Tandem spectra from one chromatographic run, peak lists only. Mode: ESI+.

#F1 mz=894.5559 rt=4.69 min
-----
mz:183.1624 ab:1.00
mz:74.0971 ab:0.81
mz:185.1594 ab:0.29
mz:403.2910 ab:0.23
mz:401.2943 ab:0.14
mz:147.1858 ab:0.14
mz:292.2287 ab:0.07
mz:294.2264 ab:0.06
mz:219.2205 ab:0.04
mz:405.2875 ab:0.04
-----

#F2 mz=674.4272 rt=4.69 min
-----
mz:74.0971 ab:1.00
mz:183.1625 ab:0.75
mz:185.1592 ab:0.18
mz:147.1859 ab:0.14
mz:221.7636 ab:0.06
mz:591.9906 ab:0.03
mz:175.8479 ab:0.03
mz:306.2954 ab:0.03
mz:146.8292 ab:0.02
mz:65.0687 ab:0.02
-----

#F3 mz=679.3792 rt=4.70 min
-----
mz:132.0553 ab:1.00
mz:74.0971 ab:0.64
mz:183.1624 ab:0.23
mz:134.0524 ab:0.16
mz:205.1443 ab:0.15
mz:241.1207 ab:0.14
mz:96.0791 ab:0.10
mz:350.1861 ab:0.08
mz:185.1591 ab:0.08
mz:352.1839 ab:0.06
-----

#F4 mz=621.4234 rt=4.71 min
-----
mz:74.0971 ab:1.00
mz:183.1624 ab:0.55
mz:185.1594 ab:0.14
mz:147.1858 ab:0.09
mz:217.2430 ab:0.02
mz:57.0706 ab:0.01
-----

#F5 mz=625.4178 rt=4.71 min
-----
mz:74.0971 ab:1.00
mz:185.1595 ab:0.36
mz:183.1626 ab:0.26
mz:147.1859 ab:0.10
mz:220.9003 ab:0.03
mz:75.1003 ab:0.03
mz:184.1654 ab:0.02
mz:220.8779 ab:0.01
mz:57.0705 ab:0.01
mz:588.7068 ab:0.01
-----

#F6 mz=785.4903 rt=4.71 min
-----
mz:74.0971 ab:1.00
mz:183.1626 ab:0.90
mz:185.1597 ab:0.33
mz:147.1855 ab:0.15
mz:403.2907 ab:0.11
mz:401.2950 ab:0.09
mz:224.8854 ab:0.08
mz:292.2291 ab:0.07
mz:294.2257 ab:0.06
mz:595.1448 ab:0.04
-----

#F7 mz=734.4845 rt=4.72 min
-----
mz:74.0971 ab:1.00
mz:183.1625 ab:0.58
mz:185.1594 ab:0.55
mz:59.0499 ab:0.22
mz:147.1859 ab:0.13
mz:294.2244 ab:0.04
mz:117.0914 ab:0.04
mz:184.1655 ab:0.03
mz:60.0532 ab:0.03
mz:75.1005 ab:0.02
-----

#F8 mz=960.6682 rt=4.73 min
-----
mz:74.0971 ab:1.00
mz:413.3401 ab:0.41
mz:771.2021 ab:0.04
mz:532.7406 ab:0.04
mz:337.1773 ab:0.04
mz:303.3406 ab:0.04
-----

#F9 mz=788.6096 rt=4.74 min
-----
mz:74.0971 ab:1.00
mz:132.0551 ab:0.24
mz:59.0499 ab:0.19
mz:183.1623 ab:0.12
mz:57.0704 ab:0.10
mz:185.1591 ab:0.08
mz:352.1833 ab:0.07
mz:205.1432 ab:0.06
mz:350.1859 ab:0.06
mz:184.1661 ab:0.05
-----

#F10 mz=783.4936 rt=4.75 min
-----
mz:183.1626 ab:1.00
mz:74.0971 ab:0.90
mz:185.1591 ab:0.15
mz:147.1858 ab:0.12
mz:292.2274 ab:0.11
mz:401.2945 ab:0.10
mz:403.2919 ab:0.09
mz:282.2818 ab:0.04
mz:507.5056 ab:0.03
mz:212.2193 ab:0.03
-----

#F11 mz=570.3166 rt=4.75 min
-----
mz:132.0553 ab:1.00
mz:74.0971 ab:0.81
mz:134.0524 ab:0.28
mz:183.1620 ab:0.13
mz:303.3326 ab:0.12
mz:96.0787 ab:0.11
mz:205.1443 ab:0.09
mz:241.1200 ab:0.07
mz:185.1588 ab:0.05
mz:243.1163 ab:0.05
-----

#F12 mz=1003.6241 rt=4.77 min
-----
mz:183.1623 ab:1.00
mz:74.0971 ab:0.63
mz:403.2917 ab:0.37
mz:401.2942 ab:0.30
mz:185.1595 ab:0.29
mz:217.8856 ab:0.25
mz:147.1858 ab:0.14
mz:294.2268 ab:0.07
mz:303.3316 ab:0.07
mz:292.2271 ab:0.06
-----

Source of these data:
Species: Bacillus subtilis
This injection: treatment: untreated control
Project: ChemProp2-Xenobiotic Metabolism
Repository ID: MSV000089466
